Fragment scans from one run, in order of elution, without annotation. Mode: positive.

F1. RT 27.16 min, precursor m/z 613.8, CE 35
357.3 ... 38%, 447.6 ... 100%, 523.5 ... 67%, 568.7 ... 82%, 577.2 ... 40%, 588.7 ... 53%

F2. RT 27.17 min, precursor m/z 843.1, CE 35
259.2 ... 42%, 736.6 ... 35%, 743.1 ... 27%, 833.1 ... 100%, 834.9 ... 28%

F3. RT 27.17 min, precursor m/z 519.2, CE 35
327.4 ... 60%, 472.2 ... 100%, 502.2 ... 67%

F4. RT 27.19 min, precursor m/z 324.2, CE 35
268.2 ... 24%, 269.3 ... 100%

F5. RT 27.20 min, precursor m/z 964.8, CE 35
437.3 ... 100%, 519.8 ... 64%, 919.0 ... 45%

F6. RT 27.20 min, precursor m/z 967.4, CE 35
513.7 ... 60%, 900.8 ... 100%

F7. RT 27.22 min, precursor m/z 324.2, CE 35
268.2 ... 34%, 269.3 ... 100%

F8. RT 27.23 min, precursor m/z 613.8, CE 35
308.9 ... 18%, 351.2 ... 9%, 399.0 ... 100%, 455.1 ... 8%, 473.4 ... 10%, 533.9 ... 8%, 567.8 ... 19%, 569.9 ... 29%, 572.9 ... 14%, 578.1 ... 17%, 606.4 ... 15%

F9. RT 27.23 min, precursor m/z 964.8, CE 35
607.7 ... 100%

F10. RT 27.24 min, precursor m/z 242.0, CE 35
159.2 ... 8%, 200.9 ... 100%, 210.2 ... 4%, 224.0 ... 10%, 225.0 ... 15%, 228.7 ... 11%

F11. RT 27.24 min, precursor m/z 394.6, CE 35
195.3 ... 56%, 349.0 ... 64%, 353.2 ... 100%, 376.8 ... 79%

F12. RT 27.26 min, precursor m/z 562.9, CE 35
232.5 ... 40%, 507.1 ... 100%, 519.9 ... 28%

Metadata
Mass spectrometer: LTQ-FT (Thermo Fisher Scientific)
Sample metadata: a blank or control run
Data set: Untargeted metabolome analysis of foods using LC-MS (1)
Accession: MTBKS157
